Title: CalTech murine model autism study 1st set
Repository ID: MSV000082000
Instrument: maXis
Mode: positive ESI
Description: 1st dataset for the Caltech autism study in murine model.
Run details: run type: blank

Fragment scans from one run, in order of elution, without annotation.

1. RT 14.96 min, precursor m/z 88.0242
strong: 78.0005,86.0083. medium: 77.0045,81.9393,84.9993. weak: 74.9410.

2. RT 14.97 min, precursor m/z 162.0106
strong: 97.9701,113.9668,115.9771,131.9754. medium: 84.9603,90.9479,111.9857,114.9717,116.9749,118.9430,127.9757,132.9728,134.9901,135.9780,136.9527,141.9590,154.9695,159.9713.

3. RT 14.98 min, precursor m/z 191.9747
strong: 132.9602,150.9706,164.9869. medium: 90.9496,107.9619,121.9661,130.9631,131.9779,140.9546,142.9568,148.9735,149.9647,153.9816,155.9752,167.9752,168.9786,173.9794,191.9768.

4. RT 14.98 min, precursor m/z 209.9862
strong: 84.9609. medium: 90.9046,90.9443,102.9734,116.9656,125.9888,143.9977,150.0735,159.9784,162.0073,162.9713,168.9800,171.9895,176.0723,186.9344,186.9988,204.9704,208.1320.

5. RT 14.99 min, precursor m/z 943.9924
strong: 943.9881. medium: 505.0982,551.9192,752.8616,768.7758,773.8552,797.7213,807.5301,822.5892,823.8500,835.0744,850.5417,854.0698,859.2545,861.3369,875.2226,880.2717,910.3859.

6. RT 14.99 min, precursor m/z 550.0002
strong: 526.9968,538.5035. medium: 115.9607,133.9743,527.4980,538.9956,539.5035. weak: 151.9853,326.7843,451.9646,517.9839,524.1795,525.9996,526.5005,527.9933,537.4957,538.0150,545.9553.

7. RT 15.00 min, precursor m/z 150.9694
strong: 140.9533. medium: 84.9397,84.9613,87.0033,96.9405,100.9425,102.9492,112.9580,113.9680,126.9719,128.9781,131.9285,131.9731,136.9741,137.0347,141.9536,146.9997,148.9812.

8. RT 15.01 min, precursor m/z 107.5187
strong: 86.0083,87.0056,96.0109,99.9490. medium: 78.0011,90.9481,95.0118. weak: 77.0021,84.0177,87.1105,89.9686,96.0745,97.0045,97.9558,99.0220,100.9446,101.0233,105.0158.

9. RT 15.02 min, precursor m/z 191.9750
strong: 132.9598,150.9691,164.9869. medium: 84.9590,105.9672,131.9800,141.9600,148.9892,149.9573,155.9760,167.9737,168.9811,171.9950,172.9804,173.9594,173.9865,174.9810,191.9784.

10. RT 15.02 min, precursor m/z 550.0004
strong: 526.9967,538.5078. medium: 115.9623,133.9736,527.4998,539.5071. weak: 74.9369,95.0136,184.9561,494.8800,509.4860,518.4957,525.9863,526.4899,528.0042,537.4961,539.0100,545.9630.

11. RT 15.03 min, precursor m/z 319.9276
strong: 267.8983,295.8915. medium: 162.8788,163.8851,178.8981,179.8833,180.8890,195.8809,198.9023,204.8917,240.9100,249.8888,272.8559,277.8754,278.8872,292.9059,296.9021,298.3706.
